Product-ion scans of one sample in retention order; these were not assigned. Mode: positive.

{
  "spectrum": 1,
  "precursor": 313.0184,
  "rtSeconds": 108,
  "peak_list": [[109.140,560],[117.082,188],[123.097,395],[137.144,314],[188.027,300],[201.171,250],[202.090,298],[207.116,203],[218.998,999],[219.144,192],[221.021,216],[239.289,200],[251.890,234],[252.141,205],[257.197,575],[267.075,372],[271.024,235],[280.151,289],[282.061,217],[282.963,203],[288.947,250],[292.007,196],[293.054,909],[294.117,917],[295.086,784],[296.018,186],[297.083,260],[309.866,198]]
}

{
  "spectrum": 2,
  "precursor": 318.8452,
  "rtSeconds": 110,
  "peak_list": [[156.057,98],[203.108,46],[205.029,59],[211.038,291],[217.147,51],[219.009,284],[231.062,56],[235.145,38],[241.118,125],[243.976,58],[247.085,83],[248.957,31],[258.090,34],[258.896,31],[264.976,198],[267.047,49],[274.762,48],[283.081,297],[293.922,33],[299.237,327],[300.056,319],[301.044,999],[301.326,33],[302.106,75],[303.034,38],[317.105,31]]
}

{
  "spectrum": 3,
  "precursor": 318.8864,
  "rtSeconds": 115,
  "peak_list": [[156.039,43],[211.033,267],[219.055,245],[230.979,95],[241.062,83],[247.016,86],[249.056,31],[257.124,31],[259.019,52],[265.057,129],[283.101,244],[290.013,35],[299.037,233],[299.213,89],[300.178,131],[301.094,999],[302.020,47],[302.249,37]]
}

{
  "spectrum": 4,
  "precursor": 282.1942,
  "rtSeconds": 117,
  "peak_list": [[109.143,125],[111.128,316],[133.090,171],[135.058,249],[137.025,178],[149.081,145],[151.047,228],[163.155,298],[165.138,284],[167.014,124],[177.107,191],[184.081,160],[198.178,171],[205.067,181],[220.036,620],[220.973,389],[222.059,126],[223.103,118],[232.049,155],[235.102,130],[245.105,546],[247.223,999],[252.228,153],[262.176,601],[263.090,824],[263.805,146],[264.133,352],[265.288,745]]
}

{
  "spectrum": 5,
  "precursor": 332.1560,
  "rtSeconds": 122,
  "peak_list": [[156.092,62],[219.011,103],[295.187,121],[300.103,119],[301.037,37],[312.222,83],[313.227,999],[314.235,111],[315.116,33]]
}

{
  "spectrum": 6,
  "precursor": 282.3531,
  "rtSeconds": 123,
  "peak_list": [[111.107,134],[125.073,95],[131.022,77],[133.104,113],[137.063,132],[149.095,124],[165.133,117],[167.096,80],[169.151,90],[170.023,77],[171.066,116],[177.051,135],[190.985,76],[221.003,78],[234.997,125],[237.011,79],[245.112,196],[245.866,77],[247.228,999],[257.819,79],[258.738,110],[259.880,84],[262.120,113],[263.178,460],[263.933,107],[264.219,190],[265.237,808],[272.007,82]]
}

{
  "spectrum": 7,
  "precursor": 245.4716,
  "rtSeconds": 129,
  "peak_list": [[120.068,999],[129.140,157],[144.087,229],[160.089,133],[165.084,152],[172.975,276],[177.174,150],[186.183,314],[198.866,188],[199.139,624],[211.071,190],[212.116,156],[213.834,133],[216.164,217],[217.104,785],[223.986,177],[225.818,199],[226.170,295],[227.032,657],[228.073,219],[230.053,174],[231.084,166],[235.952,306],[243.928,265]]
}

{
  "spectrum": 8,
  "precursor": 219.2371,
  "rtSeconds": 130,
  "peak_list": [[121.050,549],[123.075,339],[140.949,999],[144.057,759],[148.854,552],[158.958,312],[163.132,721],[170.934,744],[172.960,663],[175.077,320],[176.945,416],[183.088,367],[191.017,293],[191.214,418],[199.988,336],[200.988,656],[205.095,285],[209.022,481]]
}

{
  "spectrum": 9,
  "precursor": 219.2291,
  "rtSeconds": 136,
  "peak_list": [[107.084,388],[112.928,240],[123.094,400],[135.112,229],[141.038,999],[144.054,450],[146.959,456],[163.164,268],[170.147,319],[170.877,645],[171.095,417],[172.985,226],[177.198,244],[189.072,236],[191.006,966],[193.119,453],[199.102,304],[200.095,431],[200.935,328],[202.915,306],[204.834,240],[209.219,528],[215.990,283]]
}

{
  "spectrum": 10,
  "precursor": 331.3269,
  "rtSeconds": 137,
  "peak_list": [[156.056,257],[169.140,40],[170.128,53],[189.055,32],[201.133,32],[219.020,107],[237.243,72],[255.210,50],[270.085,40],[295.159,174],[300.093,475],[311.221,67],[311.837,35],[312.141,86],[313.213,999],[313.368,85],[314.194,151]]
}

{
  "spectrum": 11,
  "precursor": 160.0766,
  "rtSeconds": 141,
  "peak_list": [[107.115,186],[107.897,126],[115.007,479],[118.020,164],[130.112,90],[139.941,167],[141.962,999],[142.960,93],[147.957,97],[149.991,131]]
}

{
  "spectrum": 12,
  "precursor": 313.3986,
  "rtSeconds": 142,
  "peak_list": [[137.009,324],[151.138,183],[197.025,202],[200.040,322],[211.235,189],[236.040,318],[239.027,315],[250.929,180],[251.990,213],[255.909,302],[268.252,276],[269.244,183],[276.080,242],[279.022,181],[283.068,480],[285.090,198],[289.872,206],[291.356,209],[292.770,297],[294.111,999],[295.062,922],[295.966,361],[296.278,507],[296.975,423],[300.334,363],[300.834,391],[302.242,241],[302.963,204]]
}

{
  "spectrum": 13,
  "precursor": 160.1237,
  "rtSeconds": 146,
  "peak_list": [[114.981,329],[128.896,136],[140.928,119],[141.974,999],[149.923,475]]
}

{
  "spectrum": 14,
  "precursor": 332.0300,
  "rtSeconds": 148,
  "peak_list": [[156.080,356],[157.040,36],[169.041,71],[219.038,37],[230.135,42],[231.087,34],[257.174,38],[295.220,52],[300.108,742],[301.065,92],[311.988,50],[313.245,999],[314.091,154],[314.302,48],[315.147,69]]
}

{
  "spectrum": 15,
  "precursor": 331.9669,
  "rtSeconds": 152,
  "peak_list": [[156.069,305],[169.095,98],[173.097,33],[189.188,34],[191.100,34],[218.993,82],[230.129,84],[231.062,31],[272.886,36],[276.054,36],[295.161,87],[300.090,858],[301.090,124],[312.109,53],[313.209,999],[314.126,266],[314.363,30],[315.131,42],[320.162,34]]
}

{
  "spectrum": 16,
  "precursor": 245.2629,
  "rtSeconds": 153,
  "peak_list": [[116.085,101],[120.161,708],[136.147,111],[137.018,109],[145.085,134],[147.064,206],[166.942,114],[185.109,224],[186.181,222],[186.881,227],[187.130,145],[189.130,119],[193.053,116],[200.868,176],[207.045,171],[209.124,259],[213.999,229],[215.106,999],[217.063,930],[220.879,121],[221.896,314],[225.088,398],[226.012,224],[227.053,673],[229.046,563],[234.012,94],[236.056,175]]
}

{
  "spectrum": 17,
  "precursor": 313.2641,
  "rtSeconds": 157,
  "peak_list": [[123.097,724],[173.115,283],[187.119,266],[201.206,478],[218.967,335],[219.983,334],[229.116,326],[235.948,347],[237.072,351],[241.249,294],[249.141,368],[253.089,652],[257.239,793],[266.999,326],[267.160,329],[269.153,336],[271.170,255],[282.070,360],[285.335,235],[285.789,289],[288.965,276],[291.946,277],[293.105,442],[293.997,565],[294.154,731],[295.035,999],[296.229,395],[298.961,560]]
}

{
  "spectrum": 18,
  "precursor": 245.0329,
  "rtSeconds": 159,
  "peak_list": [[117.061,104],[120.114,434],[131.056,135],[144.114,82],[146.966,139],[174.102,83],[183.052,92],[183.867,73],[194.960,94],[197.099,284],[199.126,112],[203.084,111],[203.944,77],[207.033,100],[208.074,94],[213.977,76],[215.070,999],[217.132,710],[221.871,79],[222.772,72],[223.148,114],[225.024,332],[226.128,200],[227.112,543],[229.152,79]]
}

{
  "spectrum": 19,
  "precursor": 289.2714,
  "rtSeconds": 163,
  "peak_list": [[177.992,35],[181.985,49],[197.092,36],[198.021,54],[201.968,40],[209.123,58],[211.059,696],[212.008,33],[225.119,121],[226.084,30],[229.064,53],[230.082,82],[235.075,40],[241.109,203],[243.033,62],[245.993,41],[253.044,53],[256.158,65],[258.988,52],[261.148,158],[265.822,46],[266.921,52],[269.044,87],[269.934,83],[270.116,49],[271.058,999],[272.086,37]]
}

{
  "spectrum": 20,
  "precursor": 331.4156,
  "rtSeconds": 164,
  "peak_list": [[156.111,78],[169.068,168],[184.093,33],[219.034,81],[230.077,76],[255.186,40],[295.117,40],[300.093,199],[312.049,97],[313.075,999],[313.341,207],[314.058,194],[314.299,36]]
}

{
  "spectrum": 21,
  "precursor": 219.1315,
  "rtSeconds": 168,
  "peak_list": [[112.979,518],[149.057,425],[154.053,329],[154.981,470],[159.056,316],[161.010,442],[171.048,959],[191.028,999],[193.886,722],[198.942,519],[199.244,421],[200.053,522],[200.974,469],[202.973,316],[209.241,377],[211.231,323]]
}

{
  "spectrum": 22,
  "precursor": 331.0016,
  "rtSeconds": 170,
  "peak_list": [[169.041,127],[230.076,161],[237.041,30],[283.190,32],[295.133,97],[300.151,51],[311.257,135],[312.136,55],[313.108,999],[314.050,114]]
}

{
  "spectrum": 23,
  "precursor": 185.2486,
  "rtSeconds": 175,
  "peak_list": [[111.022,165],[141.974,999],[142.912,440],[144.116,303],[148.115,408],[154.908,406],[160.031,835],[161.931,432],[164.974,603],[166.084,135],[166.961,161],[175.178,268]]
}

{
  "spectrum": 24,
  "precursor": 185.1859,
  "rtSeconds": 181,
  "peak_list": [[112.871,419],[125.084,130],[141.018,117],[141.913,633],[143.948,126],[156.991,275],[159.901,999],[161.897,96],[164.931,377],[165.111,223],[166.014,167],[167.089,238],[175.084,124],[182.928,278]]
}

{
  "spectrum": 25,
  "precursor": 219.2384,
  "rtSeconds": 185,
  "peak_list": [[107.098,548],[143.105,371],[155.104,273],[157.053,416],[163.195,343],[170.823,458],[173.018,999],[189.924,601],[190.981,586],[199.172,565],[201.040,817],[206.928,343]]
}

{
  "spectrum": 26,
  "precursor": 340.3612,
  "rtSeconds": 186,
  "peak_list": [[109.132,87],[123.085,86],[189.116,89],[234.032,95],[240.036,999],[241.024,172],[244.079,127],[247.079,160],[251.108,107],[252.090,95],[277.006,89],[278.962,83],[281.174,76],[284.079,87],[286.267,86],[292.065,166],[293.011,209],[297.899,118],[303.321,112],[312.987,84],[315.796,88],[317.178,71],[321.146,426],[321.364,103],[322.163,461],[323.139,389],[324.067,184],[336.127,126]]
}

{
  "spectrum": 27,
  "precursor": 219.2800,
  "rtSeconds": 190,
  "peak_list": [[107.088,361],[115.053,575],[121.118,397],[159.106,308],[163.098,564],[173.068,893],[188.130,428],[191.013,999],[192.245,400],[195.932,398],[199.104,705],[201.073,758],[203.936,311],[208.797,293],[208.970,296]]
}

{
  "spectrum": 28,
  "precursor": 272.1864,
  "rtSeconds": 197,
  "peak_list": [[115.082,329],[123.115,753],[133.022,77],[140.142,999],[143.082,84],[144.057,304],[158.115,89],[172.131,236],[195.053,78],[206.147,70],[211.088,86],[225.065,172],[226.048,133],[227.259,108],[229.142,140],[230.099,79],[235.031,175],[244.179,88],[246.959,74],[251.974,319],[252.243,148],[253.104,484],[254.117,208],[255.095,308],[256.002,72],[258.040,69],[269.303,72],[270.242,123]]
}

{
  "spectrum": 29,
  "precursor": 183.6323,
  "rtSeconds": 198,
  "peak_list": [[113.060,99],[113.901,75],[141.894,349],[144.022,109],[159.207,71],[159.844,86],[164.039,999],[166.028,94],[167.990,126],[179.991,121]]
}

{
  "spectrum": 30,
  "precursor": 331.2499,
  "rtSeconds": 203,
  "peak_list": [[169.058,150],[219.045,30],[285.076,56],[297.247,35],[311.089,76],[311.248,47],[312.161,41],[313.101,999],[314.082,183]]
}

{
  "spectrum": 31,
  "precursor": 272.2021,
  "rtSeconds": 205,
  "peak_list": [[123.096,422],[128.053,131],[140.172,162],[144.039,209],[169.131,176],[172.156,270],[185.996,129],[187.049,265],[194.040,221],[195.022,150],[198.142,128],[200.913,151],[203.970,146],[206.985,221],[209.066,196],[210.992,137],[212.017,268],[225.128,244],[229.081,309],[234.127,361],[237.029,173],[241.897,314],[242.928,168],[252.085,502],[253.148,616],[255.075,999],[255.990,124],[260.140,135]]
}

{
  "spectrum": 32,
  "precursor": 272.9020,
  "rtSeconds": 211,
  "peak_list": [[125.053,88],[141.171,114],[144.040,558],[161.106,75],[177.007,70],[183.022,66],[198.945,151],[200.012,234],[204.013,77],[207.992,75],[209.036,77],[212.178,121],[213.090,147],[225.074,91],[227.082,73],[230.084,63],[235.110,197],[237.112,225],[244.101,109],[245.106,107],[252.790,136],[253.136,438],[254.107,269],[255.131,999],[255.957,137],[256.772,79],[258.240,136],[263.010,86]]
}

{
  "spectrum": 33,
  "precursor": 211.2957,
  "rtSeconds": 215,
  "peak_list": [[122.014,56],[127.053,66],[131.001,87],[135.162,59],[138.167,210],[147.107,89],[155.115,274],[169.061,87],[181.104,93],[181.928,59],[183.125,999],[191.069,225],[191.969,189],[192.159,66],[193.020,292],[194.091,171]]
}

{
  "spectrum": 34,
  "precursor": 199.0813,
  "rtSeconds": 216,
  "peak_list": [[100.067,72],[123.052,66],[125.162,109],[137.084,71],[158.952,407],[179.112,999],[180.116,66],[181.090,244],[182.940,120],[191.948,78]]
}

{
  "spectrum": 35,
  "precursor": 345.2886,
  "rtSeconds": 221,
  "peak_list": [[169.065,180],[313.074,999],[314.061,139],[327.083,79]]
}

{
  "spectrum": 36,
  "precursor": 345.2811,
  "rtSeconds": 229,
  "peak_list": [[169.068,94],[171.212,45],[199.140,39],[215.054,165],[243.146,71],[244.086,71],[284.980,36],[307.111,36],[308.100,49],[309.145,48],[313.092,999],[314.071,151],[325.984,53],[327.110,229],[328.170,109]]
}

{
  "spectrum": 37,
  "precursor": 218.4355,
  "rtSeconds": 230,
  "peak_list": [[150.095,999],[156.178,52],[161.046,46],[162.051,549],[172.961,137],[173.989,130],[175.035,44],[177.959,57],[181.053,43],[189.115,40],[192.897,54],[198.213,52],[204.993,68]]
}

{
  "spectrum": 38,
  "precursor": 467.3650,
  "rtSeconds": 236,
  "peak_list": [[182.084,268],[255.015,215],[258.114,200],[300.231,222],[319.135,172],[331.999,227],[336.084,170],[365.199,193],[385.131,223],[404.163,192],[407.107,196],[420.998,301],[422.043,185],[423.250,183],[430.214,182],[430.886,225],[432.069,443],[433.051,306],[434.126,193],[436.844,178],[447.684,242],[448.009,999],[448.820,174],[449.113,263],[450.299,436],[451.133,661],[452.097,188],[456.335,324]]
}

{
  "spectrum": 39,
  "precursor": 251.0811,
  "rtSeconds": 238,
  "peak_list": [[119.100,64],[137.077,47],[149.049,55],[177.028,35],[190.241,66],[191.112,61],[191.965,61],[206.085,45],[207.026,999],[208.037,36],[209.146,36],[210.897,36],[213.029,45],[215.120,66],[217.081,59],[219.131,54],[220.949,99],[222.987,88],[223.184,46],[227.772,37],[231.084,185],[232.100,312],[233.088,100],[234.000,49],[235.973,168],[236.204,50],[249.299,44]]
}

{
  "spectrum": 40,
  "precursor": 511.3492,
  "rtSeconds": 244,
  "peak_list": [[312.094,571],[313.022,195],[363.012,239],[376.189,215],[379.168,406],[401.138,201],[418.272,284],[420.083,251],[422.014,399],[450.064,236],[453.146,365],[453.994,344],[467.164,999],[468.682,210],[473.137,207],[475.711,194],[480.090,403],[481.134,206],[481.432,201],[483.241,205],[483.709,227],[492.117,291],[493.095,744],[493.910,220],[494.171,352],[494.658,245],[495.221,398],[504.338,312]]
}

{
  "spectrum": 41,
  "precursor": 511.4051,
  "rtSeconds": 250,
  "peak_list": [[312.134,579],[375.973,297],[401.161,327],[423.046,331],[447.074,478],[449.111,420],[450.128,769],[451.123,285],[453.026,426],[464.500,290],[465.002,342],[465.492,310],[466.039,450],[467.206,455],[469.048,313],[475.128,549],[476.116,999],[478.162,372],[478.698,517],[480.257,655],[481.070,288],[485.151,304],[492.059,558],[493.045,547],[494.032,825],[495.041,668],[503.523,678],[503.733,346]]
}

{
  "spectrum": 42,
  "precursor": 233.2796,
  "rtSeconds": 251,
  "peak_list": [[156.972,30],[161.022,35],[171.070,42],[173.074,64],[176.022,72],[185.210,31],[186.934,44],[187.144,90],[191.069,999],[191.833,63],[196.999,118],[203.029,81],[208.897,50],[213.055,85],[215.016,431]]
}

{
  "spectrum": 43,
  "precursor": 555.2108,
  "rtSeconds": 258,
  "peak_list": [[244.065,195],[378.274,181],[405.188,280],[425.048,877],[426.194,203],[434.192,317],[449.227,255],[489.592,208],[491.180,738],[492.236,183],[496.240,215],[499.834,205],[507.243,328],[509.487,176],[510.065,207],[511.223,308],[517.909,169],[520.063,180],[521.118,194],[521.806,297],[525.247,223],[528.723,225],[535.265,288],[536.210,999],[536.817,195],[537.310,456],[537.697,194],[538.124,844]]
}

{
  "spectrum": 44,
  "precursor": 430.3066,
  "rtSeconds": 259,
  "peak_list": [[169.119,109],[193.032,145],[203.952,110],[208.241,115],[209.055,109],[214.114,122],[215.158,184],[216.061,308],[223.130,123],[234.131,265],[267.117,336],[328.110,107],[330.928,228],[339.127,141],[369.842,121],[370.186,128],[384.475,109],[398.273,624],[399.217,333],[410.123,269],[411.170,654],[412.282,999],[413.214,270],[414.096,140],[415.113,117],[419.843,183],[420.428,116],[428.239,225]]
}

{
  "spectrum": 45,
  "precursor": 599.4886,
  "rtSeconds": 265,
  "peak_list": [[304.085,308],[323.149,491],[375.303,305],[379.023,379],[436.179,340],[453.553,348],[473.359,305],[493.115,341],[500.137,346],[511.182,515],[518.096,370],[520.023,362],[535.867,325],[537.033,594],[541.183,308],[550.782,668],[554.112,387],[555.123,969],[555.269,599],[555.462,435],[556.292,398],[561.131,433],[563.885,320],[565.398,619],[568.070,335],[578.933,458],[580.067,999],[581.162,423]]
}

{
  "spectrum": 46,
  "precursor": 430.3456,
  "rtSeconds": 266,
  "peak_list": [[216.086,147],[244.054,101],[267.117,106],[268.022,179],[273.180,125],[274.143,112],[284.987,105],[295.101,107],[315.126,105],[317.112,130],[338.968,103],[350.162,122],[372.046,121],[383.919,136],[393.041,416],[394.157,168],[395.028,164],[396.890,105],[398.143,139],[410.263,279],[411.133,684],[412.181,659],[413.192,547],[414.112,173],[418.834,155],[419.673,125],[421.951,109],[428.280,999]]
}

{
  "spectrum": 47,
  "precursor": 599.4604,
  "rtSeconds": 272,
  "peak_list": [[344.039,297],[436.047,344],[437.005,294],[438.522,310],[451.170,304],[484.114,375],[493.232,322],[509.864,312],[526.114,283],[531.972,297],[535.124,537],[537.055,774],[553.108,340],[553.893,411],[557.100,400],[562.135,874],[563.167,834],[564.033,673],[570.938,307],[577.606,567],[579.933,510],[580.235,563],[580.957,999],[581.236,860],[581.528,528],[582.036,623],[583.168,296],[589.709,409]]
}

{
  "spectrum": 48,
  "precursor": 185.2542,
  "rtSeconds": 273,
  "peak_list": [[109.115,288],[126.010,295],[126.991,520],[136.991,220],[139.113,321],[140.053,215],[141.976,999],[143.129,215],[147.099,221],[165.075,319],[165.997,750]]
}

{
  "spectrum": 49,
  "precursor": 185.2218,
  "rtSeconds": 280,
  "peak_list": [[107.118,447],[113.146,599],[141.033,538],[141.862,720],[142.964,568],[151.053,490],[159.022,969],[159.905,589],[160.825,880],[164.116,517],[165.053,955],[167.011,999]]
}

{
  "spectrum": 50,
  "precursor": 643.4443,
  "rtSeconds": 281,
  "peak_list": [[447.198,238],[472.172,359],[552.904,235],[575.141,288],[581.126,389],[582.126,229],[585.185,509],[593.780,263],[595.930,413],[596.975,312],[597.473,332],[599.155,509],[599.354,362],[606.028,449],[607.050,372],[607.946,460],[609.919,237],[610.912,291],[611.470,310],[618.896,461],[623.653,267],[623.934,270],[624.188,628],[625.023,730],[625.234,506],[626.188,999],[627.234,282],[641.227,240]]
}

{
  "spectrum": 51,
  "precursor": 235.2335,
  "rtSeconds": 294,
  "peak_list": [[109.133,108],[119.161,74],[121.086,143],[123.048,42],[133.087,64],[139.178,55],[157.075,118],[159.123,111],[161.109,414],[163.059,79],[165.075,64],[173.205,32],[175.162,161],[177.098,637],[178.965,30],[179.155,30],[187.958,55],[189.153,91],[189.977,135],[191.016,999],[192.991,37],[199.158,249],[205.115,195],[212.055,55],[215.051,174],[216.130,54],[217.084,736]]
}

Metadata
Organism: Fungi
MS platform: amaZon X
Preparation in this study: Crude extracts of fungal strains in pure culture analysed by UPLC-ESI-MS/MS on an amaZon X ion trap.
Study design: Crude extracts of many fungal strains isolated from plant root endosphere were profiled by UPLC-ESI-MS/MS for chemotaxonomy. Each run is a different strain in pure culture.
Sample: setting: root endosphere isolate; method: UPLC-ESI-MS/MS, amaZon X; material: crude extract of pure fungal culture
Title: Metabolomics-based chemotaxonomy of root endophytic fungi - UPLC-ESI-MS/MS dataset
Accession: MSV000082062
